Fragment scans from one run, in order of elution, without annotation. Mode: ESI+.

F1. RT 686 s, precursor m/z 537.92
(129.99 72)
(153.06 35)
(158.96 84)
(197.98 86)
(200.95 100)
(221.09 37)
(226.95 80)
(235.14 37)
(254.30 34)
(281.14 36)

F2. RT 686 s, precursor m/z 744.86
(158.97 42)
(226.95 79)
(270.99 32)
(336.93 39)
(404.92 72)
(406.94 65)
(430.92 67)
(431.93 34)
(472.91 80)
(540.89 100)

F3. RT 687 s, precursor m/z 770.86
(158.97 9)
(226.95 100)
(242.93 7)
(294.94 17)
(297.04 5)
(362.93 50)
(430.92 32)
(431.92 8)
(439.30 6)
(498.91 6)

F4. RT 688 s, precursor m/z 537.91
(107.97 23)
(129.99 27)
(130.99 41)
(158.97 52)
(197.98 36)
(200.96 100)
(230.94 23)
(265.97 32)
(269.14 23)
(282.33 22)

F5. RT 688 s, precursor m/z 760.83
(150.12 48)
(226.95 73)
(294.94 62)
(430.93 54)
(474.96 55)
(488.88 100)
(489.07 49)
(490.87 76)
(490.90 61)
(498.90 63)

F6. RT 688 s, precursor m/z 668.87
(158.97 59)
(226.95 100)
(266.97 36)
(270.99 34)
(280.92 34)
(312.31 34)
(430.91 34)
(532.86 34)
(665.77 35)
(667.32 40)

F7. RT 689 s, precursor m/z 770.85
(150.13 7)
(158.96 10)
(226.95 100)
(228.95 12)
(294.94 29)
(362.93 49)
(363.93 8)
(430.92 32)
(431.92 7)
(498.90 12)

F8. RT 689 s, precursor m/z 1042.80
(226.95 88)
(362.94 68)
(702.85 56)
(702.89 50)
(770.86 90)
(838.84 68)
(906.84 71)
(907.82 100)
(974.81 50)
(975.83 63)

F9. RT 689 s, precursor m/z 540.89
(129.99 44)
(135.00 27)
(158.96 24)
(200.95 100)
(200.99 20)
(226.95 21)
(243.94 28)
(254.29 34)
(270.98 23)
(370.88 19)

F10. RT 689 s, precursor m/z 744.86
(226.95 80)
(265.97 67)
(270.99 34)
(307.17 38)
(336.93 100)
(404.92 68)
(469.93 100)
(471.93 36)
(472.91 55)
(540.89 44)

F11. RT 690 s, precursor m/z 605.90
(69.13 11)
(132.99 13)
(200.95 100)
(226.95 66)
(264.94 12)
(265.97 23)
(298.92 12)
(336.93 21)
(433.22 13)
(534.86 12)

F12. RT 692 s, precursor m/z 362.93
(90.98 48)
(122.09 19)
(158.97 100)
(159.96 25)
(193.03 27)
(226.95 40)
(230.06 27)
(232.06 43)
(317.24 29)
(363.25 34)

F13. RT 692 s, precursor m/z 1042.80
(131.00 24)
(158.96 26)
(226.95 85)
(362.93 33)
(381.29 25)
(498.90 83)
(540.92 33)
(566.90 31)
(634.88 100)
(906.56 23)

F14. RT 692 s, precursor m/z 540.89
(129.99 34)
(135.00 81)
(158.97 45)
(200.95 100)
(214.97 21)
(226.95 23)
(270.98 33)
(290.88 20)
(331.89 21)
(538.60 31)

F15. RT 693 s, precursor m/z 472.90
(135.01 100)
(158.96 45)
(193.09 30)
(197.98 27)
(200.95 36)
(202.97 25)
(237.15 25)
(306.22 27)
(471.34 29)
(471.37 23)

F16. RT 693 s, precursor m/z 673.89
(135.01 21)
(200.95 71)
(226.95 100)
(262.94 21)
(265.97 58)
(336.93 44)
(352.91 21)
(378.93 22)
(401.94 25)
(404.92 24)

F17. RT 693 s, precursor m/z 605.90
(129.99 23)
(158.96 60)
(200.95 100)
(226.95 47)
(236.24 21)
(265.97 60)
(541.87 21)
(602.57 24)
(603.40 32)
(604.35 25)

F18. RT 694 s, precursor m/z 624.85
(158.96 63)
(200.95 52)
(216.92 71)
(226.95 100)
(265.96 63)
(281.04 30)
(308.91 41)
(468.53 26)
(476.89 27)
(624.62 38)

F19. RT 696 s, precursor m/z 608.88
(158.97 20)
(200.95 50)
(226.95 61)
(265.96 23)
(268.95 40)
(270.98 60)
(336.93 100)
(404.91 54)
(406.95 25)
(472.91 26)

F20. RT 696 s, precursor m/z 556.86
(158.97 87)
(200.96 71)
(216.93 71)
(217.04 55)
(217.94 56)
(226.96 100)
(308.91 68)
(321.89 55)
(554.36 51)
(555.35 59)

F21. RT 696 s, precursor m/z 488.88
(90.97 100)
(162.90 45)
(197.97 45)
(216.92 45)
(218.92 53)
(226.95 50)
(230.93 49)
(419.29 48)
(487.36 52)
(489.27 59)

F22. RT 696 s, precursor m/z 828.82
(158.96 23)
(226.95 100)
(236.10 27)
(294.93 20)
(354.90 20)
(422.89 23)
(430.92 20)
(438.94 21)
(556.88 22)
(634.90 22)

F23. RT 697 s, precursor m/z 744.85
(226.95 100)
(324.88 22)
(336.93 65)
(401.94 70)
(404.92 41)
(430.91 25)
(469.92 44)
(472.91 31)
(474.93 25)
(540.89 58)

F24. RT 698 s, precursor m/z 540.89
(129.99 24)
(135.00 36)
(173.06 20)
(195.11 27)
(197.98 19)
(200.95 100)
(226.95 20)
(282.32 21)
(366.90 17)
(398.89 18)

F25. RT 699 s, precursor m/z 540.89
(129.99 18)
(132.99 34)
(135.00 41)
(200.95 100)
(226.96 37)
(265.97 17)
(268.95 29)
(493.45 19)
(509.34 18)
(540.88 19)

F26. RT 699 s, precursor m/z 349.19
(111.11 15)
(138.05 34)
(213.01 10)
(241.05 21)
(242.05 21)
(272.09 19)
(272.11 6)
(289.11 18)
(304.96 22)
(349.19 100)

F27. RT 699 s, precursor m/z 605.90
(158.97 20)
(196.99 18)
(200.95 100)
(226.95 43)
(265.10 20)
(265.96 40)
(321.21 18)
(336.92 29)
(369.93 21)
(549.83 18)

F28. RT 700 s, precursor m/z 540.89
(129.99 25)
(135.00 46)
(158.96 27)
(200.95 100)
(254.28 16)
(282.32 25)
(330.15 15)
(422.87 17)
(508.85 20)
(540.86 19)

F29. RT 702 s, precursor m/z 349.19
(148.00 27)
(179.11 28)
(209.08 23)
(347.21 20)
(347.24 28)
(347.31 22)
(349.18 100)

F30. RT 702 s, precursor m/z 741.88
(150.98 24)
(158.96 50)
(174.94 22)
(200.95 40)
(226.95 39)
(265.97 62)
(336.93 100)
(362.93 30)
(381.31 32)
(472.90 27)

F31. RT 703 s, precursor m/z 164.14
(91.05 8)
(94.06 9)
(118.07 9)
(119.07 13)
(120.08 27)
(134.10 64)
(135.10 100)
(136.10 12)
(148.11 34)
(149.12 14)

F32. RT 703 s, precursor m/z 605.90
(129.99 30)
(158.97 31)
(200.95 87)
(226.95 55)
(265.11 19)
(265.97 100)
(336.93 38)
(341.18 18)
(558.41 19)
(603.42 30)

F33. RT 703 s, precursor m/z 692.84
(158.97 61)
(200.96 83)
(216.92 44)
(226.95 100)
(237.08 46)
(244.92 46)
(270.98 63)
(336.92 44)
(352.91 44)
(434.87 43)

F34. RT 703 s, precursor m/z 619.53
(109.10 24)
(135.10 24)
(158.96 47)
(261.01 23)
(265.96 26)
(294.94 23)
(617.74 26)
(619.39 23)
(619.44 30)
(619.53 100)

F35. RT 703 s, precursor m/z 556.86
(158.96 100)
(162.94 35)
(216.92 54)
(217.01 38)
(226.95 45)
(255.29 40)
(265.96 57)
(270.98 32)
(308.92 37)
(554.38 38)

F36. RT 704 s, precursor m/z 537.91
(90.98 29)
(129.99 42)
(158.97 81)
(174.94 31)
(197.98 100)
(200.95 68)
(226.96 58)
(254.29 57)
(282.33 32)
(310.93 35)

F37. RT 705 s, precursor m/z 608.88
(158.96 22)
(197.98 13)
(200.95 100)
(221.97 12)
(226.95 24)
(265.96 23)
(270.98 25)
(294.07 11)
(336.93 34)
(398.89 11)

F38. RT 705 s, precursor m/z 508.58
(116.05 18)
(213.11 11)
(226.95 13)
(236.99 11)
(237.12 14)
(239.93 15)
(242.29 16)
(259.94 11)
(276.93 12)
(508.59 100)

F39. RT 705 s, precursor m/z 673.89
(158.96 27)
(200.96 100)
(226.95 56)
(265.96 66)
(268.96 16)
(270.97 15)
(329.23 16)
(336.93 24)
(406.95 17)
(446.89 16)

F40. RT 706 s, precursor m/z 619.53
(145.96 17)
(147.01 15)
(158.96 16)
(200.95 35)
(226.96 20)
(242.93 14)
(265.96 19)
(336.93 17)
(617.41 14)
(619.53 100)

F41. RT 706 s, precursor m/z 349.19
(123.04 5)
(129.99 25)
(236.13 10)
(263.01 16)
(309.04 13)
(319.16 15)
(332.26 13)
(347.24 14)
(349.18 100)

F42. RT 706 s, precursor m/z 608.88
(129.99 24)
(135.00 46)
(158.96 19)
(200.95 100)
(226.95 28)
(242.93 13)
(265.97 13)
(336.93 14)
(550.59 11)
(606.44 14)

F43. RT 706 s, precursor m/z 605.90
(129.99 25)
(158.99 17)
(197.97 22)
(200.95 100)
(226.95 50)
(265.96 27)
(336.93 24)
(514.94 20)
(542.89 17)
(603.39 20)

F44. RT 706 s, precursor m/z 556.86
(107.97 21)
(140.96 23)
(197.09 22)
(200.95 58)
(216.93 54)
(226.95 100)
(230.93 30)
(292.88 20)
(329.24 20)
(362.92 21)

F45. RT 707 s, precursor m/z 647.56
(136.01 12)
(226.95 18)
(242.93 25)
(336.93 13)
(362.92 25)
(379.91 13)
(401.93 12)
(488.87 13)
(645.54 21)
(647.56 100)

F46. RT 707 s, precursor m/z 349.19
(135.00 23)
(150.12 33)
(216.05 36)
(244.07 19)
(293.13 26)
(349.18 100)
(349.24 27)

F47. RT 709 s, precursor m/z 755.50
(158.96 36)
(226.95 20)
(265.96 21)
(374.24 16)
(576.38 15)
(576.83 14)
(619.53 100)
(620.52 30)
(621.54 16)
(711.39 16)

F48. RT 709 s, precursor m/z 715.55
(129.99 12)
(226.95 39)
(243.94 12)
(310.00 17)
(378.91 14)
(446.90 16)
(645.54 19)
(647.56 100)
(647.66 13)
(648.57 39)

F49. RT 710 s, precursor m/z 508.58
(135.00 9)
(158.96 17)
(231.10 10)
(254.29 9)
(255.08 10)
(337.13 10)
(474.31 11)
(489.34 9)
(508.58 100)
(508.65 11)

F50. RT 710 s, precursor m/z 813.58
(135.11 15)
(150.13 100)
(151.13 35)
(226.95 33)
(264.27 13)
(265.97 16)
(268.96 14)
(336.93 15)
(401.94 15)
(469.93 15)

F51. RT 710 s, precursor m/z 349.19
(148.00 43)
(203.45 25)
(220.75 13)
(257.26 31)
(291.15 32)
(319.22 18)
(347.20 34)
(349.19 100)

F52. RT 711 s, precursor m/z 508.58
(158.96 11)
(197.97 6)
(236.98 8)
(266.88 8)
(321.24 7)
(371.17 7)
(461.20 6)
(506.28 7)
(508.34 14)
(508.59 100)

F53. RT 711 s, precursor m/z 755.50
(158.96 37)
(226.96 31)
(344.87 22)
(366.91 23)
(392.30 24)
(399.30 26)
(485.02 23)
(619.53 100)
(620.54 81)
(752.47 22)

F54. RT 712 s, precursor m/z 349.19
(129.99 8)
(178.38 2)
(240.05 9)
(329.19 16)
(333.15 13)
(347.16 10)
(349.18 100)
(349.35 9)
(349.53 6)

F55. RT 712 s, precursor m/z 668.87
(158.96 38)
(226.95 100)
(256.96 35)
(260.93 35)
(271.99 40)
(286.13 33)
(294.95 41)
(430.92 40)
(432.91 36)
(531.88 34)

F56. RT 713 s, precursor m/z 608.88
(135.00 19)
(163.00 15)
(174.11 13)
(197.97 19)
(200.95 100)
(226.95 39)
(268.95 18)
(270.98 32)
(336.93 27)
(379.92 14)

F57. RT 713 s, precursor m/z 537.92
(130.99 13)
(158.97 28)
(197.98 21)
(200.95 100)
(237.18 15)
(265.96 27)
(266.88 16)
(471.24 13)
(492.57 14)
(520.63 13)

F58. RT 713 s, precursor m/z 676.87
(158.96 29)
(200.95 100)
(226.96 42)
(265.96 52)
(266.97 19)
(268.96 20)
(270.98 28)
(336.93 31)
(404.92 25)
(420.86 19)

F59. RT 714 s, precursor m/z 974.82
(226.95 73)
(362.93 63)
(430.92 100)
(431.93 33)
(498.90 58)
(566.89 25)
(567.91 23)
(619.53 27)
(634.89 34)
(702.86 22)

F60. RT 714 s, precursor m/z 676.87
(226.95 74)
(242.93 35)
(265.97 100)
(270.98 47)
(336.93 74)
(362.93 61)
(404.92 88)
(416.99 30)
(446.93 29)
(472.90 65)

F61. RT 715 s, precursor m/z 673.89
(129.99 20)
(150.13 21)
(197.97 19)
(200.95 43)
(226.95 100)
(265.97 78)
(294.95 27)
(336.93 25)
(420.90 21)
(559.32 20)

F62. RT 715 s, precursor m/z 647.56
(129.99 14)
(135.00 10)
(181.16 10)
(226.95 23)
(242.93 12)
(317.00 11)
(341.30 14)
(520.59 10)
(535.44 11)
(647.56 100)

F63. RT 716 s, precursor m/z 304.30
(91.05 86)
(129.99 89)
(212.24 75)
(213.24 100)
(275.16 53)
(285.26 37)
(290.16 85)
(302.14 74)
(302.25 67)
(304.30 67)

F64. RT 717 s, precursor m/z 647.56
(158.96 8)
(200.95 15)
(223.08 8)
(226.95 33)
(237.11 9)
(242.93 11)
(282.31 11)
(342.38 8)
(647.56 100)
(647.91 8)

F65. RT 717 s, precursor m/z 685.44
(270.98 14)
(375.25 16)
(386.98 19)
(447.90 14)
(619.53 100)
(620.52 25)
(620.64 16)
(685.44 86)
(685.56 16)
(685.67 14)

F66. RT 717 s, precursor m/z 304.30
(91.05 75)
(212.23 75)
(213.02 93)
(213.24 57)
(227.26 19)
(290.18 100)
(304.29 50)

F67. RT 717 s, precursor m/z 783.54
(158.97 14)
(226.95 28)
(242.93 12)
(265.97 10)
(309.98 10)
(430.92 12)
(466.85 10)
(647.56 100)
(648.57 34)
(664.47 10)

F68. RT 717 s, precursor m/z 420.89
(158.96 100)
(173.36 30)
(216.93 56)
(226.96 47)
(277.16 28)
(337.32 32)
(353.29 28)
(379.27 27)
(419.27 28)
(419.31 28)

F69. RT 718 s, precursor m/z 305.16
(91.05 54)
(150.13 32)
(212.24 91)
(235.14 45)
(248.18 47)
(290.15 41)
(290.19 54)
(305.16 100)
(305.20 50)
(305.30 42)

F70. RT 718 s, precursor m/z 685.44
(150.13 26)
(218.91 24)
(226.96 33)
(260.95 17)
(419.95 16)
(430.93 18)
(556.88 14)
(619.53 56)
(620.53 37)
(685.44 100)

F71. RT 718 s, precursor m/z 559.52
(158.97 35)
(216.93 18)
(226.95 38)
(242.91 14)
(288.00 13)
(415.19 16)
(517.24 14)
(557.45 26)
(559.33 13)
(559.52 100)

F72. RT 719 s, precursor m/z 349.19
(123.68 8)
(216.05 8)
(230.06 17)
(233.11 29)
(242.05 22)
(246.06 27)
(269.04 20)
(307.15 25)
(349.18 100)

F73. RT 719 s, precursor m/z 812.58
(135.11 8)
(150.13 100)
(158.96 12)
(226.95 27)
(265.96 15)
(336.93 12)
(404.92 12)
(430.91 10)
(469.93 11)
(498.90 8)

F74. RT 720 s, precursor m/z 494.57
(135.00 11)
(158.97 17)
(209.09 11)
(212.24 13)
(243.93 10)
(254.29 10)
(334.15 10)
(452.49 12)
(492.31 10)
(494.57 100)

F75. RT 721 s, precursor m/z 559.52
(140.96 8)
(158.97 13)
(216.92 9)
(226.95 16)
(330.89 7)
(353.10 8)
(357.16 10)
(390.10 8)
(559.44 13)
(559.52 100)

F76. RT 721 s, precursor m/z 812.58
(150.13 100)
(151.13 54)
(184.07 10)
(265.96 21)
(362.93 27)
(404.92 18)
(472.91 16)
(566.90 14)
(605.88 10)
(634.90 14)

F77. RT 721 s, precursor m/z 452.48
(60.96 20)
(135.00 24)
(160.97 23)
(230.93 27)
(261.12 29)
(324.33 21)
(325.17 27)
(339.12 26)
(452.26 21)
(452.48 100)

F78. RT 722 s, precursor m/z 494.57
(51.65 20)
(140.96 14)
(158.96 13)
(163.15 14)
(241.03 14)
(265.11 18)
(452.48 14)
(480.73 18)
(491.79 15)
(494.57 100)

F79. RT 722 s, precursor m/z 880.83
(226.95 100)
(265.96 33)
(270.98 31)
(362.93 29)
(404.92 29)
(430.91 29)
(469.92 31)
(472.90 29)
(541.91 22)
(647.55 28)

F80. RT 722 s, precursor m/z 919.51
(158.97 25)
(226.95 100)
(265.97 9)
(294.94 11)
(304.97 10)
(310.93 11)
(375.95 10)
(446.90 13)
(498.92 9)
(749.30 11)

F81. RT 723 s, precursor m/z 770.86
(150.14 7)
(226.95 100)
(227.96 10)
(294.94 14)
(295.94 6)
(362.93 58)
(430.92 48)
(498.90 11)
(634.88 12)
(679.87 6)

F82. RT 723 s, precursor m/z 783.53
(122.10 28)
(158.97 40)
(226.95 100)
(242.93 26)
(270.98 46)
(362.93 58)
(430.91 48)
(647.56 75)
(648.57 58)
(783.56 25)

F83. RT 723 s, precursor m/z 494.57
(74.55 12)
(158.97 13)
(171.10 13)
(226.94 10)
(227.83 10)
(287.02 11)
(404.86 11)
(428.28 11)
(452.50 11)
(494.57 100)

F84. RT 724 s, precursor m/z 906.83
(226.95 48)
(228.96 18)
(294.94 14)
(362.93 72)
(430.92 100)
(498.90 43)
(566.89 17)
(634.88 14)
(702.86 16)
(723.31 12)

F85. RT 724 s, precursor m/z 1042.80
(216.93 36)
(226.95 100)
(362.93 37)
(430.91 49)
(498.91 60)
(566.89 63)
(567.89 32)
(634.88 51)
(702.88 47)
(770.85 65)

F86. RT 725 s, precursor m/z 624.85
(159.97 26)
(216.93 100)
(226.95 34)
(227.96 39)
(336.93 32)
(352.90 32)
(419.01 25)
(559.52 36)
(624.54 46)
(624.63 54)

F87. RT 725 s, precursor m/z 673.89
(136.11 24)
(158.96 66)
(197.98 29)
(200.95 95)
(216.92 28)
(226.96 86)
(265.96 79)
(336.93 100)
(404.91 29)
(483.25 24)

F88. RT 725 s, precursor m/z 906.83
(158.97 23)
(226.95 60)
(294.94 23)
(352.89 24)
(362.93 53)
(430.92 100)
(498.91 72)
(566.89 32)
(567.87 21)
(634.87 22)

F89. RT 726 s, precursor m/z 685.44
(150.13 18)
(158.97 23)
(186.12 20)
(226.95 52)
(265.96 21)
(362.94 22)
(366.91 20)
(619.54 25)
(620.54 18)
(685.44 100)

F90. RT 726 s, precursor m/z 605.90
(129.99 37)
(158.97 39)
(197.04 21)
(200.95 100)
(226.95 63)
(240.91 21)
(251.13 19)
(265.97 95)
(400.17 21)
(462.85 24)

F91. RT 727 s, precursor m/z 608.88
(129.99 36)
(143.02 16)
(158.96 24)
(200.95 100)
(226.95 19)
(227.96 17)
(265.96 39)
(270.98 34)
(336.93 46)
(340.90 15)

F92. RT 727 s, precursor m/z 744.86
(200.96 42)
(226.96 68)
(265.96 53)
(336.83 37)
(336.93 100)
(430.92 83)
(469.93 42)
(472.91 77)
(474.94 44)
(540.90 57)

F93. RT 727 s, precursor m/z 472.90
(128.95 36)
(130.00 45)
(135.00 62)
(157.03 32)
(158.97 34)
(172.12 36)
(179.07 34)
(200.95 100)
(267.13 41)
(270.98 40)

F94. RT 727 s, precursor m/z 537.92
(129.99 92)
(158.96 52)
(197.97 47)
(200.95 100)
(203.00 36)
(222.91 29)
(226.95 40)
(282.29 34)
(338.94 31)
(389.18 29)

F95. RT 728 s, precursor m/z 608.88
(135.01 19)
(158.96 21)
(200.96 81)
(226.95 69)
(265.97 37)
(268.96 17)
(270.98 61)
(336.93 100)
(362.93 23)
(404.91 33)

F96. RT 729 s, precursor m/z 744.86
(226.95 100)
(265.97 33)
(336.93 65)
(336.95 44)
(404.92 50)
(469.92 38)
(472.90 56)
(474.94 44)
(540.89 74)
(633.79 35)

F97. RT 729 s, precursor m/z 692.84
(135.01 31)
(158.97 47)
(200.95 100)
(216.92 66)
(218.93 62)
(226.95 67)
(265.96 32)
(336.93 40)
(362.93 32)
(381.19 32)

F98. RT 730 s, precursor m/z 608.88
(135.01 26)
(200.95 100)
(226.95 70)
(265.96 14)
(270.98 14)
(334.89 11)
(338.93 11)
(353.92 9)
(385.19 11)
(547.63 10)

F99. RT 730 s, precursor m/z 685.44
(226.96 53)
(230.93 20)
(248.15 20)
(265.96 31)
(286.91 26)
(362.93 22)
(388.92 21)
(434.91 20)
(619.53 24)
(685.44 100)

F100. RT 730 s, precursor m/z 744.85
(200.95 57)
(226.95 66)
(265.96 56)
(270.98 43)
(336.79 48)
(336.93 69)
(404.92 100)
(430.91 53)
(469.93 66)
(472.90 92)

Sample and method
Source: Homo sapiens
Mass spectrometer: maXis
Study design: Mucus samples from cystic fibrosis patients (paired lung and sinus), non-CF sinusitis patients and healthy controls were profiled by LC-MS/MS. The design allows comparing sample site (lung vs sinus) within patients.
Preparation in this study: Mucus samples analysed by UPLC-MS/MS on a maXis QTOF instrument.
This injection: material: lung mucus (sputum)
Dataset: CF sinusitis samples
Tags: cystic fibrosis, sinusitis, sputum
